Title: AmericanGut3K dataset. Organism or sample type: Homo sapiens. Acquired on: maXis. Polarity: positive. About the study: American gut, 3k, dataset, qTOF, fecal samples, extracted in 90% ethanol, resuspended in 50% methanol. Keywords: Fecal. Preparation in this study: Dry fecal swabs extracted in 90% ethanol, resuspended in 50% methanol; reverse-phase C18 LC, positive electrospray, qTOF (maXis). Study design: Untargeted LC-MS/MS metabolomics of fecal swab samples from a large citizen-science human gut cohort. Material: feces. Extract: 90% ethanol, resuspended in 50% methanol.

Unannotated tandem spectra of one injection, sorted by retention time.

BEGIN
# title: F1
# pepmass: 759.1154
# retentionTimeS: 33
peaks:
[121.0642:36]
[122.0700:4]
[138.0901:36]
[139.0946:2]
[393.9693:4]
[413.9811:2]
[455.9878:2]
[477.9856:2]
[540.0026:7]
[558.0178:3]
[622.0284:100]
[623.0316:17]
[624.0258:3]
END

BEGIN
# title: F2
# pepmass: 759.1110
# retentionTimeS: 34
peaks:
[121.0641:32]
[122.0671:4]
[138.0904:44]
[139.0944:4]
[331.9523:2]
[393.9708:3]
[475.9886:2]
[477.9898:3]
[540.0068:7]
[558.0195:3]
[622.0288:100]
[623.0326:15]
END

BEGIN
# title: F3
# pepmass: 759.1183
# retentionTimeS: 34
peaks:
[121.0637:31]
[122.0681:3]
[138.0904:32]
[139.0950:6]
[393.9734:2]
[475.9958:2]
[477.9866:3]
[540.0071:5]
[558.0151:3]
[622.0286:100]
[623.0282:12]
END

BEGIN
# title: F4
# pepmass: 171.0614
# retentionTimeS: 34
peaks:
[84.9590:11]
[96.9361:10]
[136.9534:8]
[138.0668:7]
[148.9533:8]
[153.0480:8]
[153.1013:17]
[171.0616:100]
END

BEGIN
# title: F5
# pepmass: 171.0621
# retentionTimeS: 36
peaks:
[84.9592:9]
[100.0724:4]
[113.0336:4]
[114.0916:5]
[123.9970:7]
[140.0691:4]
[143.9718:3]
[153.0484:12]
[162.0710:4]
[169.1019:5]
[171.0633:100]
END

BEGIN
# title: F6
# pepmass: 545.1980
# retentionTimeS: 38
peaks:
[104.0518:19]
[138.0560:10]
[145.0361:11]
[152.0563:11]
[168.0648:18]
[182.0625:13]
[196.1345:17]
[212.0723:39]
[219.1326:18]
[221.0940:23]
[282.1185:11]
[297.1449:64]
[299.1062:91]
[300.1067:13]
[329.1161:58]
[345.1660:18]
[347.1283:16]
[348.1270:12]
[363.1754:15]
[365.1390:48]
[400.4747:10]
[507.2176:34]
[509.1822:100]
[510.1902:15]
[527.1926:69]
[528.2053:15]
[543.2438:21]
[545.1981:41]
END

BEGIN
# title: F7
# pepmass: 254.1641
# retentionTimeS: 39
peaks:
[84.0786:6]
[89.0576:6]
[94.0389:4]
[109.0626:5]
[110.0746:9]
[125.0687:4]
[136.0818:5]
[137.0447:100]
[138.0474:5]
[138.0664:4]
[139.0525:5]
[146.1053:6]
[164.0701:5]
[167.0758:5]
[167.1173:16]
[191.0833:5]
[194.1117:6]
[194.1328:4]
[195.1113:84]
[196.0986:6]
[209.1339:9]
[220.0677:4]
[222.0808:4]
[233.0632:8]
[235.1078:5]
[237.0549:4]
[237.1415:5]
[254.1623:93]
END

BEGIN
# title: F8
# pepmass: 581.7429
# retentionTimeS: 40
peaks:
[91.0440:10]
[126.0517:25]
[138.0538:31]
[144.0633:31]
[152.0679:10]
[168.0639:11]
[171.0740:16]
[182.0418:15]
[186.0724:35]
[187.0283:12]
[187.0813:14]
[197.0673:10]
[204.0845:72]
[217.1164:28]
[219.1337:29]
[260.1614:9]
[274.0919:57]
[275.0963:23]
[292.0983:26]
[338.1692:18]
[366.1360:100]
[367.1521:13]
[368.1832:28]
[387.8492:13]
[422.2099:62]
[488.8745:84]
[506.2437:28]
[548.2515:11]
END

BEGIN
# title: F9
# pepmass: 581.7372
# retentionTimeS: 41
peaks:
[121.0258:24]
[126.0545:21]
[144.0632:61]
[167.0302:17]
[168.0656:36]
[186.0774:50]
[187.0781:22]
[201.0876:14]
[204.0817:24]
[205.0879:22]
[217.1176:53]
[219.1342:100]
[225.0878:20]
[232.0773:14]
[257.1358:16]
[260.0452:16]
[274.0919:63]
[275.0964:13]
[292.1012:28]
[293.0994:27]
[366.1405:78]
[368.1713:15]
[422.2134:49]
[488.2422:18]
[488.8774:44]
[506.2511:34]
[507.2564:25]
[548.2390:18]
END

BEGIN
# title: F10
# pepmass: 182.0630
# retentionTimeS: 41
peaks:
[86.0935:5]
[95.9704:8]
[97.9661:23]
[100.0735:6]
[113.9591:7]
[123.0419:9]
[134.0257:5]
[136.0752:23]
[137.1070:6]
[141.9563:14]
[148.0373:10]
[148.1043:4]
[159.9708:19]
[163.0885:10]
[165.0162:5]
[165.0482:9]
[166.0533:10]
[167.0427:20]
[177.9768:4]
[182.0667:100]
END

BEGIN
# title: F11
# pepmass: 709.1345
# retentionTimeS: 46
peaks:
[89.1090:15]
[149.0699:10]
[208.9754:8]
[217.1142:8]
[247.9269:9]
[251.9403:9]
[254.9090:8]
[274.0887:8]
[275.1080:10]
[304.0235:9]
[435.9755:7]
[474.1408:9]
[475.9919:18]
[488.1263:11]
[506.2334:8]
[520.0966:7]
[521.7028:7]
[560.7050:10]
[578.1245:9]
[601.7223:8]
[604.1133:9]
[619.6992:7]
[622.0284:100]
[623.0310:34]
[624.0110:7]
[664.2131:7]
[685.9706:7]
[699.0377:7]
END

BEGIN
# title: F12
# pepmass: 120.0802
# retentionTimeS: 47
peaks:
[119.0920:13]
[119.9731:6]
[120.0098:8]
[120.0389:8]
[120.0586:14]
[120.0810:100]
END

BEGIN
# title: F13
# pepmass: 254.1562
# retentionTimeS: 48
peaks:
[83.0488:6]
[109.0986:5]
[110.0700:8]
[117.0517:9]
[122.0939:5]
[125.0716:11]
[137.0445:97]
[137.0876:6]
[138.0455:19]
[140.0716:7]
[141.0031:6]
[141.1111:7]
[154.0752:20]
[164.1131:6]
[165.0639:8]
[166.1321:12]
[167.1168:6]
[168.1171:8]
[172.0076:6]
[177.1053:5]
[194.1303:14]
[195.1123:100]
[197.1235:6]
[200.9827:6]
[229.9490:6]
[232.8856:7]
[251.0238:8]
[252.1684:8]
END

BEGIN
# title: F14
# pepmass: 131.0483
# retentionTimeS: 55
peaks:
[84.9591:39]
[86.0968:63]
[88.9307:9]
[103.0548:69]
[106.9629:8]
[112.0733:6]
[114.0884:7]
[117.1445:10]
[131.0477:100]
END

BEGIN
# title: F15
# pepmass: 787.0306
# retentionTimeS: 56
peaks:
[120.0797:4]
[249.0851:5]
[309.9525:2]
[375.9917:3]
[393.9720:3]
[402.9771:8]
[477.9914:7]
[530.8889:6]
[540.0057:6]
[621.9612:11]
[622.0280:100]
[622.9830:2]
[623.0303:14]
[624.0342:3]
END

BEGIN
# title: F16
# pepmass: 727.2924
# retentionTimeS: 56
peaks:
[122.0594:9]
[143.0809:8]
[166.0442:7]
[167.0327:22]
[168.0669:8]
[204.0858:17]
[215.0487:8]
[217.1140:32]
[232.0809:11]
[238.0724:8]
[255.0390:10]
[268.1024:8]
[271.9343:8]
[274.0934:84]
[275.0963:24]
[292.1043:100]
[314.0544:9]
[366.1348:11]
[454.1513:7]
[480.1415:8]
[506.2589:20]
[507.2526:22]
[565.5837:8]
[638.7916:10]
[647.1798:12]
[705.9838:10]
[709.3419:10]
[710.3221:18]
END

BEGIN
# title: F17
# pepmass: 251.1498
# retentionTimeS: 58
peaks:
[86.0989:6]
[110.0699:22]
[120.0806:7]
[122.0703:12]
[135.0428:16]
[136.0851:8]
[158.0320:10]
[160.0399:11]
[164.0705:8]
[166.0793:10]
[167.0863:6]
[178.1266:7]
[189.9709:6]
[195.1142:8]
[204.0331:8]
[206.1135:10]
[207.1501:8]
[216.9674:6]
[219.1577:7]
[222.0444:8]
[222.8511:8]
[224.1593:8]
[226.0363:8]
[226.1017:8]
[233.0651:8]
[239.0675:10]
[249.2380:6]
[251.1510:100]
END

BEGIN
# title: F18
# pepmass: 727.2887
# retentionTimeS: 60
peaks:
[121.0299:10]
[150.0585:8]
[166.0845:10]
[167.0349:15]
[172.0591:8]
[179.0283:10]
[182.0425:12]
[186.0478:10]
[188.0636:15]
[205.0799:10]
[217.1153:48]
[226.0716:7]
[238.0694:9]
[256.0801:15]
[257.0889:8]
[274.0912:100]
[275.0912:10]
[292.1017:60]
[293.1074:11]
[348.2106:11]
[366.1419:10]
[410.9598:8]
[506.2444:12]
[507.2644:14]
[591.1071:10]
[657.2256:7]
[679.0527:10]
[709.3279:17]
END

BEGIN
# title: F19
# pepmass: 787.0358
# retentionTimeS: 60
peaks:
[120.0783:4]
[232.9209:3]
[249.0856:8]
[285.9479:2]
[331.9497:2]
[375.9882:2]
[402.9810:9]
[413.9765:5]
[414.9611:2]
[420.9926:2]
[476.0197:3]
[477.9765:4]
[496.1385:2]
[530.8969:7]
[540.0034:6]
[541.0067:2]
[558.0106:3]
[621.9589:15]
[622.0288:100]
[622.9544:4]
[623.0303:14]
[624.0490:4]
END

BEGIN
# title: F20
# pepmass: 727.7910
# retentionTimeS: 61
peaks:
[121.0275:17]
[132.0447:9]
[136.0375:10]
[140.0659:15]
[144.0654:15]
[186.0747:25]
[197.0435:14]
[215.0554:10]
[217.1189:48]
[226.0698:16]
[246.2551:11]
[269.0968:11]
[272.1228:10]
[274.0906:100]
[275.0975:18]
[292.1019:97]
[318.1634:22]
[405.1911:10]
[406.1328:9]
[455.1710:11]
[470.2273:12]
[495.2151:16]
[506.2441:35]
[539.0010:9]
[582.2520:9]
[586.2504:11]
[625.0090:10]
[657.2366:16]
END

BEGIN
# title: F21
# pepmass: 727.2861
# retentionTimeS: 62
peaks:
[138.0521:9]
[145.0633:7]
[166.0839:8]
[167.0320:19]
[168.0444:8]
[168.0732:7]
[170.0436:7]
[178.0481:8]
[179.0470:8]
[184.0609:9]
[186.0830:6]
[190.0328:6]
[197.0417:14]
[214.0710:11]
[217.1154:24]
[256.0800:7]
[274.0909:100]
[275.0922:15]
[292.0952:36]
[300.1535:11]
[343.1709:7]
[495.1797:8]
[501.7137:6]
[506.2451:8]
[507.2290:8]
[564.1270:7]
[581.7421:7]
[657.2427:7]
END

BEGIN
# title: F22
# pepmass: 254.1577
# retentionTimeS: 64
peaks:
[112.0773:6]
[114.0739:5]
[122.0983:5]
[125.0744:6]
[126.0797:4]
[156.1022:5]
[166.0858:4]
[166.1238:3]
[167.1212:9]
[180.1235:5]
[192.0487:5]
[192.1337:4]
[194.1003:4]
[194.1301:4]
[195.1113:92]
[196.1203:15]
[197.1310:4]
[206.9958:5]
[208.0619:4]
[210.1195:5]
[213.9299:5]
[220.1073:8]
[227.0775:5]
[237.1358:6]
[237.2350:3]
[239.0715:4]
[239.1427:5]
[254.1597:100]
END

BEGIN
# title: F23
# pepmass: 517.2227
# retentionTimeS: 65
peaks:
[85.0305:18]
[91.0355:11]
[120.0759:8]
[121.0312:9]
[123.0465:10]
[126.0289:11]
[144.0665:11]
[167.0324:16]
[189.1158:10]
[197.0352:12]
[204.0859:46]
[215.0708:16]
[219.0061:9]
[255.9995:10]
[257.1088:10]
[270.1459:17]
[272.1254:9]
[274.0912:100]
[275.0887:17]
[276.0860:9]
[288.1574:18]
[292.1010:38]
[366.1375:27]
[377.1986:55]
[378.2091:23]
[392.7236:9]
[418.0977:9]
[504.9420:9]
END

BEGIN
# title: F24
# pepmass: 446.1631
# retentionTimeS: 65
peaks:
[112.1039:7]
[113.0660:10]
[127.0592:7]
[128.0216:7]
[129.1080:7]
[167.0801:8]
[186.0160:7]
[204.0850:7]
[209.0869:8]
[232.0715:7]
[240.0528:7]
[242.0324:7]
[245.1067:11]
[265.2008:7]
[282.1262:8]
[284.1097:9]
[301.0765:9]
[315.1400:9]
[346.0894:7]
[347.0955:13]
[373.9623:7]
[382.1775:10]
[386.1403:8]
[390.2884:7]
[399.0958:7]
[424.2283:10]
[441.6765:8]
[446.1594:100]
END

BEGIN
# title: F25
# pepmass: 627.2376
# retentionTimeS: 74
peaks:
[144.0640:6]
[163.9715:5]
[194.0069:5]
[197.0383:5]
[204.0819:6]
[209.1237:6]
[227.1029:14]
[244.9349:5]
[245.9333:7]
[274.0932:12]
[275.0973:8]
[292.1047:11]
[306.1694:5]
[331.9386:5]
[367.1391:9]
[414.9675:6]
[419.1117:7]
[442.9766:5]
[457.0160:6]
[495.1958:6]
[540.0088:8]
[542.0122:9]
[609.2505:5]
[623.0389:8]
[623.9627:8]
[624.0336:100]
[625.0328:20]
[625.1502:5]
END

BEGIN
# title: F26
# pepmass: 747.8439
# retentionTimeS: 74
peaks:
[129.0452:14]
[219.0761:17]
[271.9389:10]
[280.0701:12]
[301.9322:29]
[304.1060:10]
[374.9813:39]
[375.9795:12]
[382.0993:10]
[384.8392:14]
[395.4191:12]
[411.8478:11]
[426.8417:12]
[437.0050:12]
[501.8964:16]
[503.8375:11]
[528.8720:100]
[529.8745:15]
[540.0243:11]
[600.7112:19]
[601.9320:11]
[621.9523:10]
[634.7576:14]
[656.7870:54]
[657.2344:12]
[657.7848:20]
[692.8171:19]
[747.8461:71]
END

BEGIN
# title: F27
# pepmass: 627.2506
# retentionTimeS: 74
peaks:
[121.0257:10]
[126.0498:7]
[126.9877:8]
[167.0292:8]
[170.0075:7]
[215.0644:8]
[270.9167:11]
[274.0887:10]
[289.9373:7]
[292.1032:24]
[306.1726:10]
[332.9985:9]
[351.9615:9]
[353.9687:7]
[393.9832:7]
[395.9762:9]
[406.1855:8]
[415.9765:8]
[444.1317:7]
[457.1554:8]
[541.0088:7]
[542.0089:11]
[560.0235:7]
[561.0079:7]
[623.0265:10]
[624.0365:100]
[625.0342:20]
[625.1649:8]
END

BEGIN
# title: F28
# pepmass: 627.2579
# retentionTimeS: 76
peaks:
[156.0335:8]
[179.0348:8]
[186.0764:14]
[189.0922:8]
[227.9336:8]
[245.9412:12]
[269.9460:11]
[274.0886:14]
[275.0975:21]
[292.1031:21]
[294.1003:10]
[306.1684:15]
[311.0843:8]
[313.1395:8]
[389.0582:9]
[456.9841:9]
[470.3445:9]
[479.9969:8]
[495.1867:10]
[536.1938:8]
[537.1981:9]
[541.0121:13]
[544.1460:10]
[567.1577:10]
[624.0311:100]
[625.0115:12]
[625.0524:10]
[625.1633:9]
END

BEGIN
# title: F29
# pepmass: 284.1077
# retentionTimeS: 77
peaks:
[81.0310:5]
[89.0594:4]
[97.0282:8]
[97.0638:11]
[98.0978:6]
[115.1104:4]
[130.1042:6]
[133.0846:7]
[139.1451:9]
[143.1057:5]
[144.0720:6]
[147.0791:7]
[151.0645:6]
[163.1470:7]
[177.0132:9]
[185.0809:6]
[186.1111:8]
[192.0166:5]
[203.0773:6]
[206.0824:7]
[221.0339:7]
[233.9208:6]
[239.0608:7]
[254.8409:5]
[258.9964:6]
[265.2445:7]
[267.1428:7]
[284.1099:100]
END

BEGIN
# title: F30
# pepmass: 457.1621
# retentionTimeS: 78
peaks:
[126.0559:7]
[127.0428:8]
[147.1003:9]
[158.9982:9]
[167.0332:8]
[186.0764:7]
[200.0151:7]
[214.0738:7]
[226.0768:7]
[242.0343:12]
[248.9917:8]
[249.0642:8]
[256.0741:9]
[274.0947:17]
[275.0949:9]
[284.0966:7]
[292.1005:16]
[293.1202:12]
[306.0291:9]
[312.1108:12]
[362.9779:10]
[369.0599:7]
[376.1277:16]
[381.7387:8]
[399.0574:9]
[415.1390:10]
[455.1812:7]
[457.1597:100]
END

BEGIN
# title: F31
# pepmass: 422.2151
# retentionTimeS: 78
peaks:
[92.0635:11]
[96.0427:6]
[100.0684:7]
[105.0645:7]
[112.0740:10]
[122.0622:8]
[161.1287:6]
[184.0236:8]
[187.0668:9]
[196.0944:28]
[197.1050:7]
[204.0875:23]
[208.0988:8]
[226.1124:10]
[228.1025:8]
[241.1509:6]
[244.1214:18]
[320.9530:8]
[334.0782:8]
[337.2034:8]
[339.7378:7]
[365.1105:7]
[370.0830:12]
[376.1490:9]
[387.2165:8]
[388.1640:9]
[406.1690:100]
[407.1669:24]
END

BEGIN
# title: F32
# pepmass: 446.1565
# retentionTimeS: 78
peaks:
[86.0939:4]
[113.0689:4]
[126.0542:4]
[127.0494:4]
[185.0580:5]
[186.0759:9]
[207.0735:6]
[217.0818:5]
[219.0134:6]
[219.1283:13]
[234.0233:5]
[248.0879:7]
[250.0236:5]
[250.0938:5]
[254.9359:4]
[265.0015:5]
[274.0840:7]
[284.1107:14]
[293.1050:6]
[294.0639:6]
[302.1075:4]
[305.0847:5]
[311.1778:4]
[389.7195:4]
[411.1334:5]
[430.1772:4]
[434.4759:5]
[446.1616:100]
END

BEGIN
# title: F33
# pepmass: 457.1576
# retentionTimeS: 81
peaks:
[91.0374:6]
[121.0277:11]
[124.0341:6]
[152.0023:9]
[158.0563:5]
[173.1259:6]
[174.0091:5]
[204.0883:10]
[207.0005:5]
[214.0670:12]
[219.1345:14]
[229.0064:7]
[240.9844:6]
[258.0443:5]
[265.0953:5]
[273.0204:7]
[274.0926:23]
[284.0397:12]
[292.1081:20]
[312.1112:6]
[328.0694:8]
[336.9492:5]
[348.0616:6]
[366.0638:9]
[367.0126:6]
[420.1741:13]
[422.1017:6]
[457.1603:100]
END

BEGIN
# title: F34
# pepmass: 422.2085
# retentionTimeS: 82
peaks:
[85.0254:6]
[97.0302:8]
[100.0750:14]
[112.0712:10]
[127.0360:7]
[164.0716:13]
[182.0766:10]
[183.0703:8]
[192.1021:7]
[196.0952:40]
[204.0800:25]
[204.9648:8]
[208.0942:17]
[222.0939:7]
[226.1079:14]
[231.0805:7]
[244.1163:36]
[244.1554:7]
[273.0348:11]
[275.0985:7]
[314.2083:7]
[332.1306:8]
[341.7090:8]
[346.0510:7]
[353.1779:7]
[386.1142:10]
[406.1702:100]
[407.1721:19]
END

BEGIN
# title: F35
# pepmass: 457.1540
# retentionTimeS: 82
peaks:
[84.0434:7]
[100.0732:7]
[111.0622:9]
[119.0170:8]
[138.0545:8]
[144.0854:8]
[171.0770:9]
[179.0352:8]
[183.0810:8]
[184.0599:8]
[192.9522:7]
[198.0666:7]
[219.1302:17]
[230.0442:8]
[242.0291:12]
[257.0360:7]
[274.0915:11]
[275.0956:10]
[284.0485:10]
[293.0981:11]
[312.1096:12]
[329.0612:10]
[336.1152:7]
[377.0887:11]
[388.0426:7]
[438.1262:8]
[441.2148:7]
[457.1607:100]
END

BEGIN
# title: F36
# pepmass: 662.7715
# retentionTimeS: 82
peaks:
[121.0274:12]
[138.0557:7]
[151.0405:19]
[167.0336:18]
[172.0616:8]
[179.0367:12]
[182.0442:10]
[186.0777:15]
[192.1066:7]
[196.0568:6]
[197.0439:16]
[204.0862:17]
[226.1021:7]
[256.0816:9]
[274.0929:100]
[275.0891:12]
[291.1024:8]
[291.1620:9]
[292.1037:37]
[293.1039:24]
[366.1350:9]
[408.3351:6]
[451.1625:7]
[495.1799:9]
[496.2445:8]
[580.2853:8]
[622.0287:18]
[657.2348:8]
END

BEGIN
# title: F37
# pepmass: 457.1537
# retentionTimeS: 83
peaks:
[84.0425:9]
[126.0564:11]
[127.0362:9]
[127.0565:9]
[151.0369:10]
[158.0170:8]
[167.0476:9]
[168.0654:11]
[196.0586:9]
[196.0852:11]
[200.0516:9]
[209.0220:9]
[227.0993:15]
[229.1047:11]
[231.0653:12]
[238.0543:9]
[260.0408:14]
[267.0950:9]
[277.0969:9]
[284.0450:11]
[292.1028:20]
[306.9986:9]
[315.0657:14]
[342.0802:10]
[367.0591:9]
[434.1530:9]
[442.1423:10]
[457.1566:100]
END

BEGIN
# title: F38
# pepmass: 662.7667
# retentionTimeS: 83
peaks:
[120.0433:6]
[121.0275:16]
[126.0538:17]
[134.0547:6]
[139.0376:9]
[167.0320:7]
[185.0193:7]
[186.0753:17]
[189.1264:7]
[197.0461:11]
[204.0863:26]
[246.8518:7]
[256.0788:8]
[274.0225:9]
[274.0914:100]
[275.0944:26]
[290.1656:9]
[292.1023:53]
[366.1324:8]
[377.2055:15]
[378.2053:11]
[457.1651:7]
[495.1605:9]
[495.1826:9]
[580.2780:23]
[622.0329:11]
[657.2271:9]
[657.2456:11]
END

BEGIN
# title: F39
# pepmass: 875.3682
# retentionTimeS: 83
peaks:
[126.0546:20]
[138.0539:25]
[141.1116:8]
[173.1328:14]
[186.0749:48]
[197.0437:11]
[204.0869:100]
[205.0913:16]
[209.0807:8]
[219.1346:61]
[220.1375:9]
[253.1180:11]
[256.0805:17]
[274.0908:42]
[275.0995:11]
[292.0966:20]
[366.1449:25]
[374.8480:11]
[422.2104:95]
[423.2119:24]
[559.0028:8]
[584.2681:16]
[585.2712:10]
[657.2238:51]
[658.2532:9]
[678.2214:9]
[719.1422:9]
[780.3123:8]
END

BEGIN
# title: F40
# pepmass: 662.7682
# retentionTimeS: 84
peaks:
[121.0275:18]
[126.0505:15]
[151.0345:7]
[167.0368:7]
[186.0763:8]
[189.1205:6]
[196.0569:11]
[197.0433:25]
[214.0702:6]
[215.0609:6]
[256.0811:14]
[259.0886:7]
[270.1406:18]
[274.0914:100]
[275.0938:14]
[292.0981:29]
[293.1064:9]
[321.1226:8]
[377.1958:25]
[378.2126:6]
[385.0622:6]
[436.1915:11]
[446.1633:17]
[495.1879:15]
[556.7240:6]
[580.2798:16]
[622.0190:15]
[657.2424:10]
END

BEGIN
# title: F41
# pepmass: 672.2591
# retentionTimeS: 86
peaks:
[145.0662:7]
[156.0270:8]
[156.0988:8]
[181.0940:8]
[263.0442:7]
[274.0928:24]
[292.1141:18]
[314.0860:10]
[359.1019:7]
[377.1957:8]
[381.1747:7]
[399.1836:10]
[406.1788:10]
[411.1574:8]
[413.1236:9]
[424.2076:7]
[446.1614:100]
[447.1697:43]
[448.1646:9]
[453.0461:7]
[461.1593:8]
[466.1815:8]
[499.0797:9]
[532.2116:7]
[544.6059:9]
[602.2657:24]
[622.0168:7]
[622.2094:6]
END

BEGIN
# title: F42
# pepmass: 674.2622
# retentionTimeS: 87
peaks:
[166.0545:6]
[171.0683:4]
[186.0775:4]
[214.0646:5]
[219.1289:5]
[227.1008:4]
[248.0918:4]
[249.0889:6]
[274.0943:22]
[276.0747:6]
[284.1165:5]
[292.0905:9]
[293.0990:5]
[314.0879:7]
[347.0961:9]
[366.1253:4]
[378.1317:5]
[399.1966:8]
[400.2022:5]
[446.1611:100]
[447.1672:29]
[457.1725:5]
[503.0952:4]
[576.5620:5]
[609.9625:4]
[636.2813:4]
[658.3037:5]
[672.1910:4]
END

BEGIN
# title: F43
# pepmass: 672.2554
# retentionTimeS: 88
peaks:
[142.0445:7]
[151.0343:5]
[189.1325:5]
[199.0684:6]
[222.0855:6]
[227.0605:6]
[234.1214:5]
[242.1190:5]
[248.0848:11]
[274.0920:29]
[284.1193:8]
[292.1043:8]
[314.0818:8]
[342.8318:6]
[347.0896:8]
[368.1079:6]
[375.0471:6]
[406.1823:12]
[407.1746:7]
[416.0443:5]
[428.1534:10]
[446.1616:100]
[447.1646:28]
[448.1476:6]
[452.0807:5]
[602.2695:14]
[622.2120:10]
[624.0649:5]
END

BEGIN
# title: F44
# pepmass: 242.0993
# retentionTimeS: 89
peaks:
[82.0667:7]
[127.0434:18]
[130.0856:7]
[135.0447:5]
[137.1049:7]
[138.1138:8]
[150.0516:6]
[153.0646:8]
[155.9706:7]
[162.9828:6]
[177.0028:12]
[179.1175:7]
[180.1405:5]
[182.9773:7]
[195.0231:10]
[201.8649:7]
[205.1221:7]
[210.0574:6]
[212.9589:7]
[218.0668:7]
[222.0372:6]
[223.0874:8]
[227.1364:8]
[237.0541:7]
[239.0378:7]
[239.0774:10]
[242.0985:100]
END

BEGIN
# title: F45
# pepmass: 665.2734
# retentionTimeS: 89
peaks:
[121.0267:6]
[126.0526:5]
[144.0635:9]
[167.0353:18]
[171.0765:7]
[173.1304:7]
[179.0312:9]
[186.0753:11]
[189.1228:12]
[196.0624:7]
[197.0426:5]
[204.0872:20]
[214.0702:7]
[215.0616:5]
[232.0793:5]
[256.0834:6]
[274.0574:7]
[274.0915:100]
[275.0880:13]
[292.1029:33]
[366.1390:8]
[377.2002:13]
[446.1641:60]
[447.1750:8]
[580.2833:15]
[622.0009:5]
[622.0472:5]
[657.2363:12]
END

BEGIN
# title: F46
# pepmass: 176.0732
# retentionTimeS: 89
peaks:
[87.0277:4]
[96.0760:5]
[98.0624:6]
[113.0426:6]
[115.0221:22]
[129.1028:5]
[130.0694:9]
[131.0029:15]
[131.0722:10]
[133.0298:5]
[139.1146:7]
[143.0457:9]
[176.0721:100]
END

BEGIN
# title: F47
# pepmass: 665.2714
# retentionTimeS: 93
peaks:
[121.0274:11]
[126.0575:7]
[151.0379:15]
[167.0333:13]
[171.0748:6]
[186.0737:7]
[189.0861:11]
[189.1263:17]
[196.0641:9]
[197.0440:12]
[204.0836:7]
[214.0727:8]
[248.0874:6]
[256.0821:10]
[270.1444:14]
[274.0909:100]
[275.0963:17]
[292.0999:61]
[293.1031:12]
[366.1454:6]
[377.1996:23]
[436.2047:9]
[436.6912:6]
[446.1660:73]
[447.1658:24]
[580.2783:8]
[622.0267:10]
[657.2339:11]
END

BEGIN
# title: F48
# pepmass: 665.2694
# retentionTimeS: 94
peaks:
[121.0281:13]
[126.0538:16]
[154.0505:6]
[161.0900:6]
[167.0318:20]
[168.0638:8]
[179.0377:10]
[186.0745:10]
[189.1219:12]
[197.0438:18]
[204.0868:11]
[215.0487:8]
[248.0896:7]
[250.0859:6]
[270.1431:12]
[274.0919:100]
[275.0938:13]
[292.1000:58]
[293.1060:9]
[366.1397:10]
[377.2015:20]
[406.1700:12]
[446.1661:94]
[447.1650:25]
[580.2853:8]
[622.0288:10]
[657.2319:9]
[658.2416:7]
END

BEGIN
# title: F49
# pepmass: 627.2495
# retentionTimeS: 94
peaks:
[138.0587:6]
[141.0343:5]
[144.0647:8]
[167.0320:8]
[196.0585:5]
[197.0397:8]
[204.0743:7]
[232.0743:7]
[238.0689:5]
[247.9338:7]
[256.0874:5]
[269.9395:8]
[274.0860:16]
[276.0935:8]
[285.9471:5]
[289.9436:6]
[290.9387:10]
[292.0969:14]
[351.9655:5]
[355.1405:6]
[408.1470:5]
[504.6680:6]
[518.0156:5]
[540.0063:5]
[623.0301:7]
[624.0288:100]
[625.0352:8]
[625.1268:7]
END

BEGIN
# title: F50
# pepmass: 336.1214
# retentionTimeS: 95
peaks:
[84.0427:6]
[85.0256:7]
[121.0234:7]
[134.0824:7]
[146.0627:20]
[163.0800:13]
[164.1948:8]
[168.0327:5]
[174.0647:5]
[175.0836:5]
[179.0573:7]
[191.0771:19]
[205.0943:8]
[212.0663:5]
[219.0738:10]
[219.1303:5]
[231.1239:5]
[235.2703:6]
[260.1198:5]
[261.0850:100]
[275.1317:5]
[292.1015:6]
[293.0969:9]
[303.0523:7]
[315.7393:10]
[331.2119:5]
[334.1004:6]
[336.1172:49]
END

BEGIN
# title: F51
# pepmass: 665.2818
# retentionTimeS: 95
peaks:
[121.0280:10]
[124.0780:6]
[126.0529:7]
[138.0537:6]
[167.0317:13]
[179.0355:7]
[184.0590:7]
[186.0759:16]
[189.0815:6]
[189.1233:9]
[197.0487:19]
[204.0846:27]
[215.0515:7]
[232.0816:7]
[248.0903:6]
[270.1416:8]
[274.0910:100]
[292.1032:42]
[377.2074:7]
[406.1690:12]
[443.1567:6]
[446.1635:99]
[447.1660:21]
[495.1727:8]
[539.2707:5]
[580.2882:12]
[581.2798:7]
[622.0384:6]
END
